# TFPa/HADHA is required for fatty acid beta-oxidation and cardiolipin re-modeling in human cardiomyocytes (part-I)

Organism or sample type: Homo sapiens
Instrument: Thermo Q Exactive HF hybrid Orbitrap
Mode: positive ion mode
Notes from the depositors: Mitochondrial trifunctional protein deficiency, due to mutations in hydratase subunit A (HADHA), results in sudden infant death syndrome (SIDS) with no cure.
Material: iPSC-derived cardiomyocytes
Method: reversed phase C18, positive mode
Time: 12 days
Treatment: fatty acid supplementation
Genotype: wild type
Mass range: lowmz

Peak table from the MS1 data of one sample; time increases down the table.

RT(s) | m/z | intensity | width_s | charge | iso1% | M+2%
425 | 389.3053 | 1.7e5 | 2 | - | - | -
426 | 708.7337 | 2.1e5 | 4 | - | - | -
426 | 214.0319 | 1.8e5 | 3 | - | - | -
427 | 132.1383 | 6.5e5 | 84 | - | - | -
427 | 214.0705 | 2.0e5 | 2 | - | - | -
428 | 125.1074 | 4.3e5 | 30 | - | - | -
428 | 758.6058 | 1.2e6 | 4 | 1 | 42 | -
428 | 688.6218 | 5.3e5 | 4 | 1 | 34 | -
428 | 780.5878 | 5.3e5 | 4 | 1 | 55 | -
428 | 579.2928 | 4.3e5 | 6 | 1 | 35 | -
428 | 802.5699 | 4.1e5 | 4 | 1 | 39 | -
428 | 663.4530 | 2.4e5 | 3 | - | - | -
428 | 432.2381 | 2.0e5 | 2 | - | - | -
429 | 666.6395 | 4.0e5 | 3 | 1 | 42 | -
429 | 695.5589 | 2.8e5 | 4 | 1 | 57 | -
429 | 691.4182 | 2.7e5 | 5 | 1 | 49 | -
429 | 196.1799 | 1.7e5 | 7 | - | - | -
430 | 279.1735 | 2.0e5 | 11 | - | - | -
431 | 214.1018 | 9.7e5 | 10 | - | - | -
431 | 124.0870 | 3.4e5 | 23 | - | - | -
431 | 548.4587 | 2.2e5 | 4 | - | - | -
431 | 841.7166 | 6.4e5 | 5 | 1 | 56 | 17
431 | 653.5479 | 4.3e5 | 3 | 1 | 43 | -
431 | 279.1450 | 3.0e5 | 31 | - | - | -
431 | 519.4746 | 2.2e5 | 5 | 1 | 30 | -
431 | 648.5921 | 1.9e5 | 4 | 1 | 59 | -
432 | 631.5660 | 1.8e5 | 3 | - | - | -
432 | 149.0160 | 1.7e5 | 5 | - | - | -
432 | 863.6972 | 1.9e5 | 3 | 1 | 33 | -
432 | 196.1589 | 1.9e5 | 6 | - | - | -
433 | 135.0838 | 4.9e5 | 5 | - | - | -
433 | 867.6640 | 2.2e5 | 4 | - | - | -
433 | 214.1087 | 1.9e5 | 5 | - | - | -
434 | 905.6703 | 3.6e5 | 4 | - | - | -
434 | 750.5583 | 2.8e5 | 4 | 1 | 52 | -
434 | 844.6796 | 2.1e5 | 5 | - | - | -
434 | 190.0499 | 1.8e5 | 3 | - | - | -
435 | 156.1132 | 1.3e6 | 65 | 1 | 8 | -
435 | 464.3733 | 3.5e5 | 18 | - | - | -
435 | 866.6604 | 2.9e5 | 4 | 2 | 91 | -
435 | 203.9213 | 2.4e5 | 4 | - | - | -
435 | 922.6591 | 1.7e5 | 5 | 1 | 34 | -
435 | 695.5590 | 1.5e6 | 4 | 1 | 44 | 12
435 | 690.6036 | 1.3e6 | 4 | 1 | 55 | 17
435 | 436.3418 | 1.1e6 | 25 | 1 | 30 | -
435 | 895.6406 | 9.0e5 | 5 | 1 | 55 | 44
435 | 651.5326 | 7.6e5 | 4 | 1 | 52 | -
435 | 838.1837 | 6.5e5 | 4 | 1 | 19 | -
435 | 646.5775 | 5.0e5 | 3 | 1 | 43 | -
435 | 135.0837 | 5.0e5 | 2 | - | - | -
435 | 784.6209 | 3.0e5 | 8 | 1 | 44 | -
435 | 870.6948 | 2.7e5 | 2 | 1 | 60 | -
435 | 760.5847 | 2.5e5 | 6 | 1 | 48 | -
435 | 955.5988 | 2.3e5 | 5 | 1 | 46 | -
435 | 906.6732 | 2.2e5 | 3 | - | - | -
435 | 868.1625 | 2.1e5 | 2 | - | - | -
435 | 361.2737 | 1.9e5 | 3 | - | - | -
436 | 664.5877 | 7.2e5 | 4 | 1 | 51 | 8
436 | 711.5325 | 1.7e5 | 3 | - | - | -
436 | 196.1789 | 1.7e5 | 13 | - | - | -
436 | 669.5433 | 9.3e5 | 4 | 1 | 55 | -
437 | 135.0838 | 4.8e5 | 8 | - | - | -
437 | 214.0706 | 3.0e5 | 5 | - | - | -
437 | 429.2402 | 2.3e5 | 10 | - | - | -
437 | 130.1530 | 2.1e5 | 3 | - | - | -
439 | 196.1803 | 1.8e5 | 8 | - | - | -
439 | 577.5169 | 8.0e5 | 4 | 1 | 33 | -
439 | 130.1612 | 4.9e5 | 9 | - | - | -
440 | 580.2961 | 1.8e5 | 5 | - | - | -
441 | 269.2264 | 6.4e5 | 5 | - | - | -
442 | 603.5330 | 5.4e5 | 5 | 1 | 40 | -
442 | 579.2929 | 4.2e5 | 14 | - | - | -
442 | 537.3947 | 2.2e5 | 16 | - | - | -
442 | 130.1534 | 1.9e5 | 6 | - | - | -
442 | 214.1087 | 2.5e5 | 3 | - | - | -
442 | 579.5346 | 2.0e5 | 3 | 1 | 43 | -
442 | 214.9522 | 1.7e5 | 3 | - | - | -
442 | 270.2297 | 1.7e5 | 5 | - | - | -
443 | 214.0740 | 3.3e5 | 15 | - | - | -
443 | 691.4182 | 2.7e5 | 13 | - | - | -
443 | 313.2738 | 1.9e5 | 4 | - | - | -
443 | 149.0299 | 1.9e5 | 6 | - | - | -
443 | 614.5722 | 8.6e5 | 4 | 1 | 55 | 17
444 | 149.0164 | 2.3e5 | 4 | - | - | -
444 | 196.1592 | 2.1e5 | 35 | - | - | -
444 | 214.1452 | 1.6e5 | 2 | - | - | -
445 | 239.2247 | 1.9e5 | 3 | - | - | -
445 | 607.6139 | 4.4e5 | 5 | 1 | 49 | -
446 | 645.5431 | 2.1e6 | 4 | 1 | 41 | 8
446 | 640.5875 | 1.4e6 | 5 | 1 | 41 | 11
446 | 130.1616 | 4.9e5 | 3 | - | - | -
446 | 661.5165 | 1.7e5 | 4 | 1 | 34 | -
447 | 671.5599 | 3.1e5 | 5 | 1 | 44 | -
447 | 605.5498 | 1.7e5 | 4 | 1 | 54 | -
448 | 214.0740 | 3.7e5 | 8 | - | - | -
448 | 817.7154 | 3.2e5 | 5 | 1 | 42 | -
448 | 721.7182 | 1.7e5 | 4 | - | - | -
449 | 666.6040 | 4.2e5 | 4 | 1 | 45 | -
449 | 580.6026 | 2.2e5 | 3 | - | - | -
449 | 214.1448 | 1.7e5 | 4 | - | - | -
449 | 735.7340 | 1.7e6 | 4 | 1 | 57 | 13
449 | 834.6799 | 9.0e5 | 5 | 1 | 43 | -
449 | 749.7495 | 8.2e5 | 4 | 1 | 53 | 15
449 | 812.6974 | 4.3e5 | 5 | 1 | 59 | -
449 | 686.5848 | 3.0e5 | 5 | 1 | 52 | -
449 | 706.6819 | 2.6e5 | 3 | 1 | 72 | -
449 | 948.7616 | 2.6e5 | 6 | 1 | 60 | -
450 | 269.2263 | 7.5e5 | 5 | 1 | 23 | -
450 | 130.1614 | 5.8e5 | 4 | - | - | -
450 | 692.6665 | 5.4e5 | 4 | 1 | 53 | -
450 | 709.7185 | 5.1e5 | 4 | 1 | 45 | -
450 | 624.6199 | 4.6e5 | 4 | - | - | -
450 | 728.5694 | 2.9e5 | 4 | 1 | 59 | 61
450 | 723.7332 | 2.0e5 | 4 | - | - | -
451 | 124.0870 | 3.4e5 | 25 | - | - | -
451 | 604.6026 | 1.2e6 | 4 | 1 | 46 | -
452 | 190.0499 | 1.7e5 | 3 | - | - | -
453 | 632.6341 | 1.5e6 | 5 | 1 | 52 | 16
453 | 606.6184 | 1.7e6 | 5 | 1 | 45 | 11
453 | 654.6158 | 5.6e5 | 4 | 1 | 40 | -
453 | 628.6002 | 4.8e5 | 4 | 1 | 54 | -
453 | 719.7386 | 4.0e5 | 4 | 1 | 70 | -
453 | 693.7229 | 3.9e5 | 5 | 1 | 39 | -
454 | 150.0267 | 2.1e6 | 6 | - | - | -
454 | 214.9530 | 2.2e5 | 5 | - | - | -
454 | 213.2316 | 2.2e5 | 6 | - | - | -
455 | 653.5475 | 2.1e5 | 6 | 1 | 43 | -
455 | 342.1677 | 2.0e5 | 4 | - | - | -
455 | 619.5054 | 2.0e5 | 5 | 1 | 53 | -
455 | 415.2113 | 1.8e5 | 3 | - | - | -
456 | 369.3515 | 2.7e5 | 5 | - | - | -
456 | 135.0838 | 5.3e5 | 13 | - | - | -
457 | 196.1805 | 1.9e5 | 7 | - | - | -
458 | 149.0179 | 2.0e5 | 4 | - | - | -
458 | 580.2957 | 1.8e5 | 9 | - | - | -
459 | 130.1613 | 5.7e5 | 11 | - | - | -
459 | 130.1535 | 1.9e5 | 2 | - | - | -
459 | 135.0838 | 5.5e5 | 17 | - | - | -
459 | 279.1735 | 2.3e5 | 10 | - | - | -
460 | 691.4184 | 3.0e5 | 14 | - | - | -
460 | 158.9640 | 1.6e5 | 3 | - | - | -
461 | 342.1676 | 2.5e5 | 5 | - | - | -
461 | 210.0841 | 1.7e5 | 5 | - | - | -
461 | 655.5628 | 1.7e5 | 3 | - | - | -
462 | 130.1533 | 2.0e5 | 6 | - | - | -
462 | 650.6444 | 3.5e5 | 4 | 1 | 47 | -
462 | 672.6261 | 3.2e5 | 4 | - | - | -
462 | 679.5633 | 2.4e5 | 4 | - | - | -
462 | 526.4659 | 1.9e5 | 4 | - | - | -
463 | 233.1122 | 4.1e5 | 12 | - | - | -
463 | 547.4485 | 3.0e5 | 3 | 1 | 48 | -
464 | 524.4587 | 1.7e6 | 6 | 1 | 46 | -
464 | 621.6294 | 1.3e6 | 5 | 1 | 46 | 10
464 | 708.7339 | 3.6e5 | 4 | 1 | 48 | -
464 | 692.6183 | 3.0e5 | 4 | - | - | -
464 | 697.5740 | 3.0e5 | 3 | 1 | 45 | -
464 | 643.6110 | 2.9e5 | 4 | - | - | -
464 | 145.1012 | 2.9e5 | 5 | - | - | -
464 | 338.3417 | 2.8e5 | 4 | - | - | -
464 | 419.3152 | 2.4e5 | 2 | - | - | -
464 | 415.2724 | 2.0e5 | 6 | - | - | -
464 | 786.6365 | 1.9e5 | 5 | - | - | -
464 | 432.2379 | 1.8e5 | 6 | - | - | -
464 | 213.1642 | 1.8e5 | 3 | - | - | -
466 | 214.0704 | 3.4e5 | 6 | - | - | -
466 | 198.1766 | 2.6e5 | 2 | - | - | -
466 | 573.4642 | 3.6e5 | 4 | 1 | 48 | -
466 | 663.4532 | 2.5e5 | 3 | - | - | -
466 | 189.1638 | 2.0e5 | 5 | - | - | -
466 | 812.6515 | 1.7e5 | 2 | - | - | -
466 | 164.9300 | 1.7e5 | 13 | - | - | -
466 | 589.4378 | 1.6e5 | 3 | - | - | -
467 | 149.0163 | 2.3e5 | 21 | - | - | -
468 | 550.4744 | 8.7e5 | 5 | 1 | 39 | -
468 | 214.9546 | 1.7e5 | 3 | - | - | -
468 | 213.2295 | 1.7e5 | 4 | - | - | -
468 | 224.2008 | 2.2e5 | 75 | - | - | -
469 | 132.1383 | 7.9e5 | 52 | 1 | 7 | -
469 | 668.6548 | 1.7e5 | 3 | - | - | -
469 | 214.1466 | 2.0e5 | 7 | - | - | -
470 | 636.6285 | 2.2e5 | 4 | 1 | 56 | -
470 | 198.8622 | 1.7e5 | 5 | - | - | -
470 | 658.6106 | 2.1e5 | 4 | - | - | -
471 | 650.6442 | 1.8e5 | 2 | - | - | -
473 | 130.1617 | 4.6e5 | 5 | - | - | -
473 | 547.5062 | 3.5e5 | 3 | 1 | 35 | -
473 | 190.0499 | 1.8e5 | 10 | - | - | -
474 | 196.1779 | 1.7e5 | 4 | - | - | -
475 | 124.0870 | 3.8e5 | 5 | - | - | -
475 | 130.1533 | 2.3e5 | 10 | - | - | -
475 | 149.0160 | 1.9e5 | 5 | - | - | -
475 | 692.4212 | 1.7e5 | 10 | - | - | -
477 | 198.1767 | 2.4e5 | 8 | - | - | -
477 | 214.0739 | 4.7e5 | 22 | - | - | -
477 | 196.1799 | 1.8e5 | 13 | - | - | -
478 | 124.0870 | 3.4e5 | 6 | - | - | -
478 | 605.5479 | 3.2e5 | 5 | - | - | -
478 | 279.1735 | 2.9e5 | 6 | - | - | -
478 | 214.0705 | 2.8e5 | 2 | - | - | -
478 | 214.9540 | 2.4e5 | 3 | - | - | -
